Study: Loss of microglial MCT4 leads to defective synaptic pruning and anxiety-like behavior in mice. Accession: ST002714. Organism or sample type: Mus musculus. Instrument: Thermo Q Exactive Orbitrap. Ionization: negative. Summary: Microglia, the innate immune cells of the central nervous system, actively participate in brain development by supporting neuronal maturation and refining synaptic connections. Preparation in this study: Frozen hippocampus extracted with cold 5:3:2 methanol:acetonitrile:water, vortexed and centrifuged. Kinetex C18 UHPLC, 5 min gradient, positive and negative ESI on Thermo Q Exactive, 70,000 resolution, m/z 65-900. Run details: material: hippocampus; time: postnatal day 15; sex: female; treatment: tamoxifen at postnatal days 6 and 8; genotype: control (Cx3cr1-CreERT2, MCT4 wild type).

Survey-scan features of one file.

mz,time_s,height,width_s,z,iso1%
446.170,120,3.6e4,10,1,28
371.138,120,3.5e4,12,-,-
878.498,120,2.2e4,8,1,61
391.288,120,1.4e4,25,-,-
503.162,120,8.7e3,15,-,-
810.529,120,7.6e3,7,-,-
227.165,120,7.5e3,8,-,-
845.610,120,7.4e3,7,-,-
776.581,120,6.9e3,7,-,-
355.089,120,5.9e3,7,-,-
716.523,120,5.2e3,6,-,-
439.183,120,4.8e3,6,-,-
832.601,120,3.7e3,7,-,-
353.182,120,3.6e3,4,-,-
411.169,120,4.7e4,22,1,30
443.195,120,3.1e4,12,-,-
383.174,120,2.9e4,7,1,21
814.539,120,2.5e4,12,-,-
367.159,120,1.6e4,10,-,-
421.262,120,8.2e3,11,-,-
161.912,120,7.2e3,8,-,-
279.091,120,7.0e3,9,-,-
419.283,120,6.7e3,15,-,-
241.180,120,5.0e3,10,-,-
375.259,120,4.3e3,4,-,-
406.307,120,3.5e3,7,-,-
429.212,120,3.5e3,8,-,-
554.346,121,4.4e4,3,1,29
540.330,121,4.4e4,3,1,35
882.529,121,2.7e4,7,1,66
465.305,121,1.7e4,2,-,-
833.517,121,6.9e3,7,-,-
134.895,121,5.8e3,7,-,-
480.309,121,4.8e3,4,-,-
808.513,121,4.5e3,5,-,-
377.272,121,4.1e3,7,-,-
521.118,121,3.7e3,6,-,-
241.056,121,3.4e4,2,-,-
92.024,121,3.1e4,3,-,-
216.853,121,3.2e3,7,-,-
285.207,122,6.4e3,9,-,-
867.514,123,2.5e4,3,-,-
125.899,123,4.0e3,4,-,-
421.148,124,2.4e4,14,1,21
838.539,124,1.3e4,11,1,46
868.519,124,9.1e3,2,-,-
191.107,124,7.9e3,3,-,-
311.223,124,3.3e3,7,-,-
111.055,124,3.1e3,3,-,-
473.218,125,7.7e4,3,-,-
459.202,125,5.2e4,3,-,-
855.502,125,1.0e4,3,1,62
843.514,125,8.7e3,3,1,57
760.490,125,8.6e3,13,-,-
531.248,125,5.1e3,14,-,-
92.024,125,6.9e4,3,-,-
211.133,125,1.5e4,2,-,-
881.517,126,1.7e4,3,-,-
128.011,126,1.1e4,3,-,-
313.238,126,5.9e3,3,-,-
819.518,126,1.1e4,2,-,-
80.000,127,5.5e4,9,-,-
99.990,127,1.1e4,7,-,-
96.019,127,8.9e3,13,-,-
100.014,127,8.8e3,8,-,-
140.009,127,7.4e3,8,-,-
479.117,127,5.0e3,7,-,-
764.516,127,4.1e3,10,-,-
509.260,127,3.6e3,8,-,-
313.078,128,8.1e4,2,-,-
419.151,128,5.6e4,14,1,21
837.506,128,7.9e3,2,-,-
417.267,128,7.3e3,6,-,-
255.196,128,6.2e3,8,-,-
855.517,128,6.2e3,2,-,-
780.518,128,3.6e3,3,-,-
100.998,128,8.1e4,7,-,-
97.003,128,5.0e4,6,-,-
111.018,128,2.0e4,9,-,-
115.013,128,1.3e4,14,-,-
105.008,128,6.8e3,9,-,-
92.032,128,4.9e3,13,-,-
156.019,128,4.4e3,4,-,-
94.011,128,4.3e3,6,-,-
141.029,128,4.1e3,4,-,-
211.037,128,4.0e3,5,-,-
94.028,128,4.0e3,6,-,-
145.998,128,4.0e3,5,-,-
154.027,129,5.4e3,7,-,-
187.025,129,5.4e3,8,-,-
201.041,129,5.0e3,3,-,-
147.019,129,3.0e3,5,-,-
91.029,130,9.5e4,14,-,-
95.023,130,4.6e4,12,-,-
110.034,130,3.8e4,12,-,-
96.055,130,2.0e4,14,-,-
98.034,130,2.0e4,12,-,-
94.039,130,1.2e4,12,-,-
125.034,130,9.7e3,19,-,-
84.019,130,6.6e3,4,-,-
152.045,130,6.4e3,9,-,-
149.082,130,5.4e3,6,-,-
179.056,130,5.1e3,8,-,-
111.055,130,4.6e3,3,-,-
151.061,130,3.9e3,7,-,-
106.003,130,2.1e4,7,-,-
271.228,130,1.2e4,3,-,-
133.027,130,5.4e3,8,-,-
171.041,130,5.3e3,8,-,-
164.082,130,4.3e3,7,-,-
269.212,131,1.2e4,3,-,-
69.008,131,6.9e4,9,-,-
66.008,131,5.0e4,9,-,-
109.003,131,3.0e4,7,-,-
121.998,131,2.4e4,9,-,-
98.023,131,2.4e4,15,-,-
79.016,131,1.7e4,9,-,-
106.036,131,1.3e4,13,-,-
137.045,131,1.3e4,16,-,-
104.011,131,1.3e4,11,-,-
114.008,131,1.2e4,14,-,-
106.016,131,1.2e4,9,-,-
177.041,131,1.1e4,9,-,-
93.027,131,1.1e4,15,-,-
91.012,131,1.0e4,15,-,-
105.032,131,1.0e4,8,-,-
109.998,131,8.9e3,6,-,-
85.003,131,8.9e3,16,-,-
72.991,131,8.8e3,16,-,-
145.027,131,6.7e3,8,-,-
319.227,131,6.6e3,3,-,-
93.044,131,6.6e3,6,-,-
202.036,131,6.4e3,8,-,-
127.013,131,5.9e3,7,-,-
109.014,131,5.8e3,6,-,-
139.025,131,5.8e3,7,-,-
158.022,131,5.5e3,5,-,-
124.998,131,5.2e3,12,-,-
216.052,131,5.0e3,7,-,-
152.009,131,5.0e3,5,-,-
226.084,131,4.2e3,4,-,-
110.043,131,3.9e3,7,-,-
187.098,131,3.8e3,4,-,-
786.507,132,1.7e4,3,-,-
106.043,132,8.2e3,10,-,-
123.030,133,3.7e4,8,-,-
174.041,133,3.2e4,2,-,-
163.025,133,2.5e4,9,-,-
128.011,133,2.0e4,3,-,-
121.014,133,1.9e4,8,-,-
135.066,133,1.6e4,15,-,-
151.025,133,1.6e4,12,-,-
162.041,133,1.3e4,12,-,-
148.025,133,1.0e4,14,-,-
190.036,133,9.5e3,8,-,-
239.105,133,9.3e3,12,-,-
404.328,133,7.5e3,9,-,-
121.059,133,6.9e3,15,-,-
121.022,133,6.6e3,8,-,-
155.023,133,6.5e3,8,-,-
135.038,133,5.7e3,8,-,-
215.068,133,4.8e3,5,-,-
407.265,133,1.0e5,28,-,-
470.260,133,5.0e4,7,-,-
185.154,133,4.9e4,2,-,-
367.213,133,3.3e4,7,-,-
183.067,133,1.4e4,14,-,-
779.516,133,1.1e4,8,-,-
343.267,133,9.5e3,4,-,-
162.077,133,9.0e3,16,-,-
199.036,133,8.4e3,15,-,-
421.298,133,8.1e3,15,-,-
201.088,133,7.8e3,15,-,-
191.056,133,7.0e3,15,-,-
204.088,133,6.7e3,23,-,-
614.357,133,6.2e3,10,-,-
468.233,133,5.7e3,18,-,-
243.099,133,5.3e3,10,-,-
160.070,133,5.2e3,6,-,-
139.050,133,4.8e3,8,-,-
241.084,133,4.7e3,5,-,-
397.254,133,4.6e3,9,-,-
199.097,133,4.5e3,3,-,-
641.571,133,4.3e3,6,-,-
297.243,134,2.9e4,2,-,-
389.330,134,2.8e4,24,-,-
115.039,134,6.7e3,4,-,-
279.233,134,5.1e3,10,-,-
99.007,134,4.8e3,4,-,-
125.023,134,4.4e3,6,-,-
375.325,134,3.8e3,3,-,-
149.008,134,2.7e4,2,-,-
121.028,134,2.7e4,6,-,-
180.032,134,1.5e4,4,-,-
525.200,134,1.1e4,23,-,-
106.043,134,1.1e4,6,-,-
381.196,134,8.3e3,16,-,-
611.329,134,8.2e3,39,1,57
381.260,134,6.6e3,4,-,-
112.987,134,5.7e3,6,-,-
362.284,134,5.5e3,24,-,-
509.260,134,5.0e3,3,-,-
466.309,134,4.8e3,3,-,-
87.007,134,4.6e3,4,-,-
176.093,134,4.4e3,6,-,-
214.109,134,4.0e3,4,-,-
136.890,135,1.0e5,3,-,-
109.039,135,8.7e4,15,-,-
121.050,135,8.2e4,15,-,-
425.185,135,7.6e4,9,1,27
341.174,135,7.3e4,9,1,15
124.050,135,6.8e4,14,-,-
171.066,135,5.6e4,16,-,-
147.066,135,5.5e4,16,-,-
403.288,135,4.9e4,19,1,29
135.893,135,3.8e4,3,-,-
136.050,135,3.6e4,16,-,-
163.061,135,3.5e4,16,-,-
389.274,135,3.2e4,36,1,22
82.039,135,3.0e4,12,-,-
408.268,135,2.7e4,23,-,-
150.066,135,2.4e4,16,-,-
138.066,135,2.4e4,14,-,-
146.071,135,2.4e4,16,-,-
161.082,135,2.2e4,15,-,-
213.089,135,2.2e4,15,-,-
225.089,135,2.1e4,14,-,-
200.093,135,2.0e4,14,-,-
405.304,135,1.8e4,19,-,-
156.055,135,1.7e4,12,-,-
132.899,135,1.6e4,7,-,-
134.071,135,1.6e4,16,-,-
174.077,135,1.5e4,16,-,-
378.292,135,1.5e4,16,-,-
363.184,135,1.4e4,7,-,-
212.093,135,1.4e4,13,-,-
177.077,135,1.4e4,17,-,-
162.066,135,1.3e4,16,-,-
189.077,135,1.3e4,15,-,-
202.073,135,1.2e4,15,-,-
210.078,135,1.2e4,15,-,-
451.291,135,1.2e4,22,-,-
148.062,135,1.0e4,11,-,-
379.243,135,1.0e4,13,-,-
521.219,135,9.5e3,17,-,-
527.253,135,9.4e3,22,-,-
81.044,135,9.4e3,12,-,-
158.071,135,9.1e3,16,-,-
368.217,135,8.6e3,12,-,-
140.045,135,8.1e3,14,-,-
112.998,135,6.3e3,12,-,-
284.267,135,5.4e3,5,-,-
118.040,135,8.4e4,14,1,8
159.066,135,5.9e4,15,-,-
186.077,135,5.0e4,14,-,-
172.062,135,4.5e4,15,1,9
105.044,135,3.7e4,15,-,-
148.050,135,3.7e4,16,-,-
144.055,135,3.5e4,16,-,-
149.046,135,3.1e4,15,-,-
119.035,135,2.6e4,10,-,-
173.082,135,2.6e4,17,-,-
146.046,135,2.3e4,12,-,-
885.540,135,2.1e4,7,-,-
175.061,135,2.1e4,16,-,-
150.030,135,2.0e4,12,-,-
108.055,135,1.7e4,10,-,-
160.062,135,1.6e4,10,-,-
80.024,135,1.5e4,14,-,-
205.072,135,1.4e4,16,-,-
211.073,135,1.3e4,15,-,-
188.093,135,1.2e4,16,-,-
199.073,135,1.2e4,15,-,-
223.073,135,1.2e4,8,-,-
227.104,135,1.1e4,7,-,-
237.089,135,1.1e4,15,-,-
252.100,135,1.0e4,16,-,-
164.045,135,1.0e4,16,-,-
190.072,135,9.5e3,17,-,-
187.073,135,8.6e3,15,-,-
197.082,135,7.2e3,18,-,-
191.093,135,7.1e3,16,-,-
199.061,135,7.0e3,12,-,-
93.044,135,6.8e3,9,-,-
164.082,135,6.6e3,12,-,-
215.104,135,6.6e3,7,-,-
129.044,135,6.4e3,7,-,-
251.105,135,5.5e3,7,-,-
375.261,135,5.3e3,14,-,-
229.084,135,4.8e3,8,-,-
216.853,135,4.7e3,3,-,-
141.019,136,1.0e5,3,1,6
134.035,136,9.1e4,13,-,-
116.024,136,8.3e4,3,-,-
117.019,136,7.8e4,3,1,7
118.003,136,7.0e4,5,-,-
104.024,136,6.9e4,15,-,-
65.013,136,6.2e4,15,-,-
143.035,136,5.8e4,5,-,-
145.014,136,5.8e4,4,-,-
132.019,136,5.5e4,5,-,-
155.035,136,5.2e4,5,-,-
107.024,136,4.7e4,16,-,-
144.019,136,4.4e4,5,-,-
94.003,136,4.2e4,4,-,-
170.046,136,4.2e4,4,-,-
161.046,136,4.2e4,5,-,-
80.000,136,4.1e4,4,-,-
146.035,136,3.9e4,4,-,-
102.008,136,3.7e4,4,-,-
119.024,136,3.6e4,5,-,-
142.015,136,3.4e4,3,-,-
184.062,136,3.2e4,12,-,-
103.016,136,3.1e4,3,-,-
107.011,136,3.1e4,4,-,-
142.040,136,2.8e4,5,-,-
89.013,136,2.8e4,4,-,-
171.030,136,2.7e4,4,-,-
136.014,136,2.6e4,4,-,-
65.997,136,2.5e4,7,-,-
133.998,136,2.5e4,4,-,-
130.027,136,2.4e4,4,-,-
123.019,136,2.3e4,15,-,-
128.011,136,2.2e4,3,-,-
172.025,136,1.9e4,8,-,-
79.029,136,1.9e4,16,-,-
96.008,136,1.9e4,4,-,-
144.043,136,1.8e4,4,-,-
157.014,136,1.8e4,5,-,-
184.025,136,1.7e4,4,-,-
132.030,136,1.7e4,8,-,-
198.041,136,1.6e4,5,-,-
121.003,136,1.6e4,18,-,-
148.014,136,1.5e4,4,-,-
200.057,136,1.5e4,4,-,-
67.029,136,1.4e4,16,-,-
187.061,136,1.4e4,15,-,-
175.025,136,1.4e4,5,-,-
160.014,136,1.4e4,5,-,-
160.050,136,1.3e4,16,-,-
183.030,136,1.3e4,5,-,-
166.015,136,1.3e4,5,-,-
209.057,136,1.2e4,5,-,-
195.042,136,1.2e4,12,-,-
161.009,136,1.1e4,15,-,-
213.052,136,1.1e4,9,-,-
183.041,136,1.0e4,6,-,-
154.027,136,1.0e4,8,-,-
162.030,136,9.9e3,5,-,-
169.038,136,9.8e3,6,-,-
212.057,136,9.8e3,5,-,-
207.042,136,8.4e3,7,-,-
187.025,136,6.5e3,5,-,-
152.045,136,5.6e3,7,-,-
183.054,136,4.1e3,2,-,-
157.051,136,9.8e4,14,1,9
159.030,136,6.6e4,4,-,-
133.014,136,4.4e4,5,-,-
156.030,136,4.1e4,4,-,-
158.046,136,4.0e4,5,-,-
182.046,136,3.5e4,4,-,-
198.078,136,2.8e4,16,-,-
186.041,136,2.8e4,4,-,-
168.030,136,2.6e4,4,-,-
158.035,136,2.5e4,4,-,-
138.029,136,2.2e4,5,-,-
196.062,136,2.2e4,5,-,-
121.039,136,2.1e4,15,-,-
169.051,136,2.1e4,8,-,-
188.057,136,2.0e4,15,-,-
167.035,136,1.8e4,5,-,-
98.011,136,1.7e4,4,-,-
160.025,136,1.7e4,8,-,-
82.016,136,1.6e4,4,-,-
185.046,136,1.6e4,4,-,-
140.024,136,1.5e4,5,-,-
144.030,136,1.5e4,5,-,-
93.019,136,1.4e4,16,-,-
129.032,136,1.4e4,9,-,-
119.060,136,1.3e4,10,-,-
169.014,136,1.3e4,7,-,-
197.057,136,1.3e4,5,-,-
158.010,136,1.3e4,8,-,-
194.046,136,1.2e4,4,-,-
107.995,136,1.0e4,14,-,-
189.041,136,1.0e4,9,-,-
146.022,136,1.0e4,12,-,-
214.073,136,1.0e4,12,-,-
227.068,136,9.9e3,10,-,-
181.051,136,9.5e3,10,-,-
128.024,136,9.2e3,5,-,-
197.046,136,9.2e3,7,-,-
185.057,136,9.0e3,14,-,-
174.030,136,8.7e3,3,-,-
119.047,136,8.3e3,17,-,-
176.057,136,8.1e3,16,-,-
170.010,136,7.7e3,11,-,-
545.263,136,7.6e3,17,-,-
210.041,136,7.5e3,7,-,-
238.084,136,7.5e3,8,-,-
